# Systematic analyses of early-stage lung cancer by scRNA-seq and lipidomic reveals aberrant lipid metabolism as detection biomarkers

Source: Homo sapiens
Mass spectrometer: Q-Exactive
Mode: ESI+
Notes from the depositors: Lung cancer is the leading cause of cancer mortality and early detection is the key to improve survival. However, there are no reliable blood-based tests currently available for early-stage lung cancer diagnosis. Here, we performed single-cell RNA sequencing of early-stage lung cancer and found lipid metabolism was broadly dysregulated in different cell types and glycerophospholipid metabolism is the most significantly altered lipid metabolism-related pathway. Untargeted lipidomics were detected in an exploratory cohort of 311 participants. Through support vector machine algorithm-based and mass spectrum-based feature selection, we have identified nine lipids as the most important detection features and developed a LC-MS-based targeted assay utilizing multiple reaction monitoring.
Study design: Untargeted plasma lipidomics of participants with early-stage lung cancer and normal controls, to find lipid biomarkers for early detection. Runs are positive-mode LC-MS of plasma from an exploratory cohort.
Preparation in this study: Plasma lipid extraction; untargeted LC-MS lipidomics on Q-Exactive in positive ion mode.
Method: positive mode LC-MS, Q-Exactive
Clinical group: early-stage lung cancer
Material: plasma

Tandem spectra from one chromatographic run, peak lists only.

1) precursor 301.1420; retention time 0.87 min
mz	relative abundance
70.0939	1
91.9291	2
91.9337	2
93.0579	2
106.0658	6
211.0927	1
241.0735	1
254.9273	2
301.1416	100

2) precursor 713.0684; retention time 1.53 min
mz	relative abundance
71.0379	19
88.0645	9
91.9326	10
177.0436	90
179.0405	100
181.0379	27
283.0505	42
285.0472	90
287.0444	56
336.0543	19
338.0506	69
340.0483	52
393.0513	18
669.0004	10

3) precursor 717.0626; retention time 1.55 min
mz	relative abundance
71.0380	10
88.0645	11
91.9288	42
91.9353	23
177.0438	44
179.0408	100
181.0377	69
234.0411	9
285.0468	52
287.0453	93
289.0404	41
338.0500	12
340.0469	62
342.0445	50

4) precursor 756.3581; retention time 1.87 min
mz	relative abundance
91.9285	4
91.9336	6
178.0783	3
179.0856	5
207.0914	26
285.1374	4
295.2574	3
300.1476	35
321.1285	4
328.1545	12
365.3998	3
430.2076	6
458.2167	100
459.2206	12

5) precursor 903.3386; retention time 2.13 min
mz	relative abundance
98.9759	20
116.9861	8
124.9912	11
143.0019	32
161.0124	14
185.0127	15
203.0232	5
251.0589	9
259.0642	7
277.0751	9
453.1596	13
471.1687	22
489.1338	100
490.1403	12

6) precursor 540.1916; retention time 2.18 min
mz	relative abundance
59.0613	100
60.0646	4
345.3194	4
389.3455	5
540.1915	18

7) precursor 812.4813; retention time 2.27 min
mz	relative abundance
70.0661	4
88.0764	4
184.0753	3
256.2635	33
300.2920	4
318.3004	100
319.3037	11
623.2661	3

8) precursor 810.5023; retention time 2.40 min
mz	relative abundance
82.0212	5
86.0969	4
88.0766	4
91.9334	5
94.8825	4
102.0918	6
139.9359	4
184.0737	21
255.0600	4
256.2639	18
318.3008	100
319.3053	6
453.4861	5
559.6132	5

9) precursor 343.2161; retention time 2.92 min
mz	relative abundance
59.0613	100
105.0343	5
163.0757	4
301.1415	35
302.1449	17

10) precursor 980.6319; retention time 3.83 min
mz	relative abundance
86.0973	14
91.9283	6
91.9346	7
104.1077	3
125.0002	10
184.0737	100
496.3408	29

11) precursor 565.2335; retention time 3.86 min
mz	relative abundance
91.9295	18
91.9353	7
101.8805	4
415.7508	4
507.2725	100
508.2780	15

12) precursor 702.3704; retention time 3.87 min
mz	relative abundance
89.0604	23
91.9291	14
91.9350	9
133.0860	6
146.1163	4
184.0735	6
218.1542	100
280.1612	5
315.1281	43
359.1537	7
442.5147	5
685.3556	5
702.3716	8
